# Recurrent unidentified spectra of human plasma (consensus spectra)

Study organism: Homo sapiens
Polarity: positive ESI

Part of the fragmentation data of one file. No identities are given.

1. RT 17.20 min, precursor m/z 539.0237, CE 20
60.044 (7), 69.070 (3), 70.065 (3), 84.044 (3), 86.096 (69), 87.099 (3), 102.055 (7), 136.075 (100), 137.079 (8), 173.128 (23), 201.123 (12), 223.107 (11), 231.131 (6), 232.140 (36), 233.144 (3), 249.160 (4), 251.102 (4), 312.161 (12), 312.662 (3), 330.166 (2), 347.167 (89), 348.171 (11), 355.677 (7), 356.179 (2), 460.251 (43), 461.254 (8), 481.916 (2), 534.772 (3)

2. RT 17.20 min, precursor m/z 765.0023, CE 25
110.072 (62), 111.075 (3), 167.093 (3), 195.088 (8), 211.119 (4), 222.087 (7), 227.114 (16), 239.114 (54), 240.117 (5), 350.183 (4), 352.198 (26), 353.201 (5), 390.177 (16), 391.181 (3), 423.235 (15), 424.237 (3), 522.764 (23), 523.266 (16), 523.768 (4), 580.279 (5), 580.780 (3), 695.373 (3), 735.151 (4), 735.401 (4), 741.993 (3), 742.195 (3), 747.193 (4), 747.394 (7), 747.593 (10), 747.794 (4), 751.195 (4), 761.599 (6), 761.800 (14), 762.000 (11), 762.201 (9), 765.003 (100)

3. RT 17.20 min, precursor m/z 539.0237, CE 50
60.044 (14), 60.055 (4), 69.070 (6), 70.065 (42), 84.044 (18), 84.080 (14), 86.096 (100), 87.055 (9), 87.100 (6), 91.054 (17), 100.050 (7), 102.055 (15), 110.071 (9), 112.087 (9), 115.086 (7), 116.070 (10), 119.049 (15), 128.107 (4), 129.102 (17), 136.075 (89), 137.079 (7), 158.092 (22), 172.108 (4), 173.092 (5), 173.128 (78), 174.132 (5), 175.119 (16), 201.123 (11), 215.114 (8), 223.108 (8), 226.118 (5), 232.140 (58), 233.143 (4), 330.141 (4), 347.167 (20), 460.251 (4)

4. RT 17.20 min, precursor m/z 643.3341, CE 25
70.063 (41), 72.078 (27), 86.094 (56), 110.069 (10), 127.084 (5), 155.079 (14), 185.163 (35), 186.166 (4), 213.158 (17), 263.137 (51), 264.141 (8), 310.138 (4), 400.196 (3), 407.249 (4), 412.241 (3), 414.257 (3), 421.247 (12), 421.700 (4), 421.748 (5), 463.791 (17), 464.213 (12), 464.294 (8), 468.784 (3), 477.789 (4), 488.229 (38), 488.563 (29), 488.897 (11), 527.740 (6), 533.583 (3), 539.587 (100), 539.922 (87), 540.256 (41), 540.590 (12), 577.274 (20), 577.776 (9), 600.774 (4)

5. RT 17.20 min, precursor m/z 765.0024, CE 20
110.072 (8), 227.114 (2), 239.114 (7), 352.198 (4), 390.177 (6), 423.235 (3), 522.764 (8), 523.266 (4), 741.795 (1), 747.193 (2), 747.390 (3), 747.593 (4), 747.795 (4), 761.602 (5), 761.801 (6), 761.999 (6), 762.201 (3), 762.400 (1), 762.600 (2), 765.003 (100)

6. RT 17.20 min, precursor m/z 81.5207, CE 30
53.039 (3), 54.034 (4), 56.965 (100), 79.054 (2)

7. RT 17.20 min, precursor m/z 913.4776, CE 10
913.477 (100)

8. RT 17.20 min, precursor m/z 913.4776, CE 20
80.948 (1), 86.097 (1), 129.102 (1), 147.113 (1), 258.145 (2), 276.155 (6), 369.156 (1), 375.224 (9), 426.177 (11), 470.263 (1), 511.266 (6), 512.271 (1), 539.261 (20), 540.264 (3), 545.329 (2), 610.333 (1), 616.366 (1), 638.329 (7), 639.333 (1), 913.477 (100)

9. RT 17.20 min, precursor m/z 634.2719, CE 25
84.045 (9), 86.097 (3), 87.044 (15), 89.060 (100), 102.055 (71), 107.070 (3), 117.091 (2), 120.081 (12), 130.050 (6), 131.071 (5), 133.086 (74), 166.087 (50), 175.097 (3), 177.112 (16), 183.113 (33), 211.108 (59), 213.087 (4), 231.098 (4), 231.113 (10), 241.082 (64), 242.085 (3), 259.093 (97), 260.096 (5), 277.118 (77), 278.122 (5), 295.129 (9), 312.155 (13), 340.150 (56), 341.154 (4), 342.145 (3), 388.151 (13), 406.161 (9), 423.187 (2), 441.198 (2), 451.181 (3), 469.192 (6)

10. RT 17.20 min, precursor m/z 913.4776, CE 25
72.081 (3), 80.948 (2), 84.081 (4), 86.097 (8), 129.103 (8), 130.087 (2), 147.113 (12), 213.160 (2), 229.118 (5), 240.135 (4), 242.150 (3), 258.145 (15), 270.182 (4), 276.156 (25), 369.156 (23), 375.224 (38), 376.226 (2), 399.224 (3), 426.177 (100), 427.181 (8), 437.218 (3), 488.307 (6), 511.266 (37), 512.269 (5), 539.261 (73), 540.265 (9), 545.329 (11), 610.335 (4), 616.366 (7), 638.329 (13), 913.477 (64)

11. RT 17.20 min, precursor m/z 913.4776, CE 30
72.081 (6), 84.081 (6), 86.097 (16), 129.102 (11), 130.065 (4), 130.087 (4), 146.092 (2), 147.113 (15), 171.113 (3), 185.165 (2), 213.160 (3), 214.155 (3), 229.119 (5), 240.135 (5), 242.150 (4), 258.145 (17), 270.124 (2), 270.181 (3), 276.155 (16), 298.119 (8), 341.161 (5), 369.156 (52), 370.159 (4), 375.224 (18), 398.182 (4), 426.177 (100), 427.181 (8), 437.219 (3), 488.308 (3), 494.241 (2), 511.266 (20), 512.271 (2), 539.261 (21), 540.264 (2), 545.330 (5), 913.476 (4)

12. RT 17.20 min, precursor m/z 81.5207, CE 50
53.039 (12), 54.034 (13), 56.965 (100), 63.942 (15), 67.042 (13)

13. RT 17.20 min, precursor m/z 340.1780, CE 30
80.947 (1), 89.059 (1), 103.038 (1), 120.046 (1), 204.933 (2), 222.943 (1), 258.943 (1), 275.840 (1), 276.874 (1), 276.954 (4), 279.110 (1), 294.965 (2), 298.936 (1), 316.886 (1), 317.883 (1), 323.100 (2), 340.178 (100)

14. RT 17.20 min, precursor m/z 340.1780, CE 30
60.044 (16), 69.070 (6), 80.948 (7), 81.070 (4), 83.086 (7), 89.060 (9), 95.086 (5), 97.101 (7), 103.039 (3), 109.101 (4), 111.117 (4), 173.078 (5), 186.923 (5), 193.083 (8), 204.933 (25), 222.944 (17), 226.915 (3), 245.227 (4), 248.959 (6), 251.125 (14), 252.129 (4), 256.964 (5), 258.944 (11), 263.237 (7), 276.874 (3), 276.954 (68), 279.110 (3), 280.264 (8), 294.965 (45), 298.274 (26), 298.936 (9), 316.985 (9), 322.274 (4), 323.100 (9), 334.996 (3), 340.178 (100)

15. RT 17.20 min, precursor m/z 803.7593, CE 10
244.129 (2), 325.187 (5), 343.198 (6), 400.219 (2), 413.266 (100), 414.270 (20), 582.325 (4), 600.335 (6), 653.360 (3), 671.372 (9), 672.375 (3), 777.412 (5), 777.914 (5), 797.754 (3), 798.088 (4), 798.424 (2), 803.759 (92)

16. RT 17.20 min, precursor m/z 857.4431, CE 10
856.854 (4), 857.046 (5), 857.052 (2), 857.244 (19), 857.441 (99), 857.636 (17), 857.773 (100)

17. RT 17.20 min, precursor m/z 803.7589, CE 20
72.081 (2), 74.060 (2), 115.087 (3), 143.082 (7), 173.129 (6), 199.108 (3), 201.123 (5), 226.119 (14), 244.129 (21), 245.133 (2), 297.192 (8), 315.203 (7), 325.187 (25), 326.190 (3), 329.181 (2), 343.198 (10), 382.208 (7), 400.219 (6), 413.266 (100), 414.269 (19), 469.240 (6), 487.251 (4), 511.287 (2), 564.314 (4), 582.324 (10), 583.327 (3), 600.335 (5), 653.361 (9), 654.363 (3), 671.372 (5), 777.412 (7), 777.914 (8), 778.414 (2)

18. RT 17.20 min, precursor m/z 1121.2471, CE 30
70.065 (7), 84.045 (5), 84.081 (5), 86.097 (19), 101.071 (7), 102.055 (3), 110.071 (10), 112.087 (3), 129.102 (9), 131.118 (4), 155.081 (2), 173.092 (14), 175.119 (13), 201.087 (30), 202.090 (2), 225.123 (3), 229.130 (5), 240.134 (5), 242.150 (13), 246.156 (100), 247.160 (8), 251.151 (2), 258.109 (7), 267.109 (5), 314.171 (8), 324.666 (4), 331.198 (4), 343.173 (2), 344.156 (4), 353.182 (3), 361.183 (14), 362.184 (3), 371.192 (6), 380.193 (2), 389.187 (6), 442.229 (2)

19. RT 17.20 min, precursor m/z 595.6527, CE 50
74.057 (2), 84.042 (7), 84.078 (14), 86.094 (70), 87.097 (3), 102.053 (4), 103.052 (3), 120.078 (100), 121.082 (7), 129.100 (20), 130.048 (7), 131.079 (9), 136.073 (8), 147.074 (5), 157.131 (4), 159.074 (7), 183.111 (3), 185.126 (3), 215.137 (4), 230.148 (5), 231.096 (2), 233.163 (10), 243.132 (4), 254.148 (2), 257.195 (2), 259.091 (3), 265.117 (3)

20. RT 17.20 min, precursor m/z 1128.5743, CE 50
56.050 (9), 70.065 (100), 84.045 (55), 84.081 (47), 86.096 (91), 101.071 (29), 102.055 (31), 110.071 (65), 112.087 (21), 115.087 (25), 129.066 (10), 129.102 (36), 131.118 (16), 155.081 (15), 167.082 (7), 173.092 (50), 175.119 (12), 183.149 (14), 187.072 (9), 197.129 (9), 201.087 (47), 212.103 (13), 215.139 (9), 225.124 (8), 229.129 (9), 239.114 (7), 239.150 (7), 240.134 (12), 241.082 (10), 242.150 (13), 246.156 (19), 251.150 (8), 255.109 (8), 258.108 (7), 267.109 (10), 268.141 (8)

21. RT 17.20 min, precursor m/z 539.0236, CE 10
86.096 (27), 136.075 (47), 137.079 (3), 231.130 (9), 232.140 (9), 312.161 (19), 312.662 (6), 347.167 (59), 348.170 (8), 355.677 (28), 356.178 (7), 460.251 (39), 461.254 (8), 481.915 (8), 482.249 (2), 510.927 (4), 511.260 (2), 534.520 (28), 534.772 (25), 535.022 (13), 535.273 (8), 535.521 (2), 539.023 (100)

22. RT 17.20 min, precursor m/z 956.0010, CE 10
956.003 (48), 956.252 (100)

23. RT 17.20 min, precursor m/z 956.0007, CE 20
227.114 (3), 239.114 (8), 350.183 (2), 352.198 (8), 390.177 (5), 423.235 (6), 522.765 (6), 523.266 (4), 580.776 (1), 926.492 (5), 926.830 (7), 927.159 (2), 927.496 (1), 951.500 (2), 951.751 (8), 952.001 (9), 952.250 (4), 952.255 (1), 952.496 (5), 952.750 (3), 956.003 (100)

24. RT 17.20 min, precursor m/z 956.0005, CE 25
110.072 (9), 166.061 (4), 167.093 (7), 195.088 (16), 211.119 (7), 222.087 (11), 227.114 (14), 239.114 (100), 240.118 (10), 350.182 (13), 352.198 (61), 353.202 (9), 390.178 (11), 423.235 (39), 424.238 (9), 522.764 (17), 523.266 (10), 523.768 (3), 580.277 (5), 580.780 (3), 741.401 (4), 926.492 (10), 926.830 (14), 927.159 (10), 927.498 (5), 927.833 (3), 933.991 (6), 934.239 (4), 934.489 (4), 951.499 (5), 951.750 (12), 951.997 (17), 952.249 (17), 952.499 (13), 952.748 (3), 956.003 (81)

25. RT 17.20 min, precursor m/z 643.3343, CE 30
70.063 (100), 72.078 (41), 86.094 (73), 110.069 (32), 127.084 (14), 155.079 (30), 185.163 (41), 213.085 (6), 213.158 (14), 263.137 (94), 264.141 (13), 310.138 (9), 378.738 (5), 379.676 (5), 400.197 (5), 407.250 (5), 418.207 (7), 421.700 (5), 463.792 (9), 464.213 (12), 464.293 (5), 466.229 (5), 488.229 (28), 488.563 (24), 488.898 (10), 527.741 (11), 528.243 (5), 539.587 (22), 539.922 (20), 540.255 (10), 577.276 (10), 577.775 (6), 586.779 (6), 600.775 (8), 601.275 (5), 629.338 (4)

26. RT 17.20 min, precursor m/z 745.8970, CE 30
86.097 (2), 90.055 (3), 110.072 (6), 147.077 (4), 166.061 (8), 167.093 (12), 195.088 (23), 204.077 (3), 204.098 (3), 211.119 (10), 221.104 (4), 222.087 (15), 223.156 (2), 239.114 (100), 240.118 (10), 251.150 (3), 334.187 (3), 350.182 (8), 352.198 (41), 353.201 (7), 423.235 (15), 424.238 (3), 699.392 (4), 699.724 (2), 700.059 (2), 720.636 (4), 720.886 (4), 721.136 (3), 741.394 (3), 741.643 (4), 741.892 (4), 742.143 (3), 745.896 (25)

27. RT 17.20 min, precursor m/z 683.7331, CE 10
683.337 (4), 683.434 (1), 683.537 (5), 683.735 (41), 683.935 (93), 684.135 (100)

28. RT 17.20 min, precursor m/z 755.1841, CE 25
70.065 (41), 72.080 (13), 86.096 (2), 110.071 (28), 213.087 (2), 263.139 (100), 264.142 (13), 273.134 (2), 310.139 (3), 421.700 (8), 422.203 (3), 464.214 (2), 527.740 (6), 528.242 (4), 577.274 (7), 577.776 (5), 755.184 (6)

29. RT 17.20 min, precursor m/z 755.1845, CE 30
70.065 (100), 71.068 (4), 72.080 (22), 86.096 (6), 101.070 (3), 110.071 (75), 111.074 (4), 129.065 (2), 155.081 (5), 209.103 (3), 213.087 (5), 217.133 (2), 235.118 (3), 263.139 (97), 264.142 (14), 273.134 (3), 310.139 (9), 322.151 (3), 350.145 (4), 372.166 (3), 400.198 (2), 421.701 (6), 443.203 (2), 464.214 (3), 527.740 (3)

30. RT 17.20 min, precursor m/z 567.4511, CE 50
56.050 (6), 70.065 (93), 83.061 (8), 84.045 (60), 84.081 (46), 86.097 (100), 87.100 (6), 101.071 (16), 102.055 (37), 110.071 (52), 112.087 (10), 115.087 (12), 129.066 (8), 129.102 (24), 131.118 (11), 152.143 (6), 155.081 (9), 157.097 (6), 159.077 (4), 167.082 (6), 173.092 (20), 175.119 (7), 176.118 (24), 178.134 (14), 183.149 (10), 187.071 (7), 195.077 (5), 197.128 (7), 201.087 (7), 207.149 (10), 212.103 (8), 215.139 (6), 240.134 (5), 241.082 (6), 246.156 (8), 268.141 (6)

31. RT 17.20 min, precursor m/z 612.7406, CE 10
70.065 (4), 354.675 (1), 609.879 (2), 610.022 (1), 610.451 (3), 612.740 (100)

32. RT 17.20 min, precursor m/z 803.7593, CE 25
72.081 (14), 74.060 (12), 115.087 (13), 143.082 (35), 173.128 (42), 183.113 (9), 199.108 (15), 201.123 (18), 226.118 (86), 227.122 (9), 244.129 (100), 245.133 (8), 254.149 (9), 283.140 (8), 297.192 (42), 315.203 (21), 325.187 (69), 326.190 (15), 329.182 (10), 343.196 (18), 382.209 (19), 400.218 (12), 451.230 (8), 469.240 (18), 511.287 (9), 564.314 (10), 582.325 (25), 600.336 (9), 653.360 (12), 750.399 (8), 777.413 (49), 777.915 (40), 778.414 (17), 797.760 (12), 798.090 (9), 798.425 (9)

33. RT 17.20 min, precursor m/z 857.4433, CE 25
70.061 (42), 72.077 (8), 86.093 (10), 110.067 (12), 155.078 (5), 185.161 (9), 213.156 (6), 263.136 (100), 264.139 (14), 310.137 (4), 400.195 (5), 418.205 (4), 421.245 (3), 421.698 (5), 446.202 (3), 463.790 (4), 464.212 (13), 477.788 (5), 527.739 (24), 528.240 (12), 528.742 (4), 554.826 (6), 555.327 (3), 563.283 (4), 577.273 (21), 577.775 (12), 578.275 (4), 677.811 (4), 731.840 (10), 732.342 (9), 808.877 (11), 809.378 (10), 809.879 (5), 853.654 (4), 853.853 (5), 857.444 (40)

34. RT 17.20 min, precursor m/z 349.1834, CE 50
55.054 (7), 56.965 (41), 67.054 (7), 69.070 (5), 70.065 (7), 72.081 (9), 79.054 (5), 80.948 (6), 81.070 (6), 82.945 (6), 84.960 (45), 86.096 (4), 93.070 (4), 95.085 (7), 97.991 (9), 102.970 (11), 116.002 (15), 120.981 (8), 134.012 (39), 152.023 (9), 176.938 (7), 178.230 (11), 193.990 (14), 207.020 (4), 212.000 (6), 228.900 (14), 235.015 (5), 242.106 (13), 246.911 (25), 256.895 (9), 258.865 (7), 264.921 (8), 274.906 (35), 276.876 (6), 292.916 (16), 349.183 (100)

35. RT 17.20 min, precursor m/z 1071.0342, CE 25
70.065 (11), 110.071 (74), 235.118 (15), 263.139 (100), 264.142 (18), 301.130 (10), 351.177 (15), 382.187 (25), 383.191 (8), 400.198 (78), 401.202 (16), 563.264 (10), 842.393 (12), 889.794 (8), 895.705 (7), 931.220 (10), 971.486 (17), 971.739 (8), 998.752 (13), 999.250 (7), 1005.501 (8), 1005.749 (26), 1006.003 (29), 1006.256 (15), 1006.499 (15), 1006.755 (11), 1009.854 (14), 1010.192 (20), 1010.531 (16), 1010.868 (10), 1011.189 (9), 1044.195 (9), 1044.538 (8), 1067.039 (8), 1067.530 (7), 1071.037 (88)

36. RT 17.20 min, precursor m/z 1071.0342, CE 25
70.065 (7), 110.071 (62), 235.119 (13), 263.139 (100), 264.142 (9), 301.128 (7), 351.177 (15), 382.187 (23), 400.198 (59), 401.199 (14), 563.260 (13), 779.365 (9), 779.872 (12), 842.389 (8), 889.460 (9), 913.471 (9), 922.816 (8), 930.720 (14), 930.972 (15), 931.212 (6), 998.748 (7), 999.256 (10), 1005.503 (10), 1005.755 (24), 1006.003 (39), 1006.251 (18), 1006.501 (13), 1009.859 (13), 1010.188 (39), 1010.525 (28), 1010.859 (12), 1044.204 (15), 1066.785 (7), 1067.029 (8), 1067.283 (13), 1071.037 (73)

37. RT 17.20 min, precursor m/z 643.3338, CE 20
70.062 (6), 72.078 (7), 86.094 (18), 155.079 (3), 185.162 (12), 213.157 (11), 263.137 (7), 264.140 (2), 407.249 (3), 421.246 (10), 421.749 (5), 428.254 (3), 463.792 (12), 464.213 (4), 464.293 (5), 464.794 (3), 468.784 (4), 469.283 (2), 477.789 (16), 478.291 (7), 488.229 (11), 488.564 (8), 488.897 (3), 526.317 (2), 539.587 (100), 539.921 (87), 540.256 (38), 540.589 (14), 540.924 (2), 554.827 (3), 555.327 (3), 577.276 (7), 577.775 (3)

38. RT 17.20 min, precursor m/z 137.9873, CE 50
55.935 (100), 56.965 (4), 65.039 (5), 95.049 (2), 114.971 (4), 121.028 (2)

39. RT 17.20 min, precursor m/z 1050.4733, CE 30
72.081 (11), 86.097 (37), 118.086 (13), 120.081 (64), 157.134 (10), 169.061 (11), 175.108 (22), 185.129 (28), 187.072 (12), 201.087 (26), 217.097 (29), 232.130 (12), 235.108 (65), 237.124 (11), 258.109 (17), 261.160 (12), 263.103 (25), 271.140 (12), 283.104 (19), 289.151 (24), 292.129 (14), 314.171 (12), 315.131 (11), 320.124 (13), 354.177 (13), 376.187 (11), 385.151 (13), 403.161 (61), 405.213 (13), 418.193 (12), 421.172 (19), 431.156 (100), 449.167 (14), 489.231 (16), 516.245 (14), 544.239 (23)

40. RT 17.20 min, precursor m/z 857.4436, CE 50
70.061 (100), 71.064 (4), 72.077 (14), 83.056 (4), 84.040 (3), 84.077 (2), 86.093 (18), 93.041 (3), 110.067 (56), 111.071 (3), 112.083 (3), 115.083 (3), 120.077 (2), 127.083 (6), 155.078 (9), 185.089 (2), 185.161 (5), 195.073 (3), 209.100 (5), 213.084 (7), 213.156 (3), 235.116 (3), 253.090 (3), 262.127 (3), 263.136 (9), 310.137 (8), 314.143 (2), 350.143 (5), 352.122 (4), 381.211 (2), 421.181 (3), 492.217 (3), 543.323 (2)
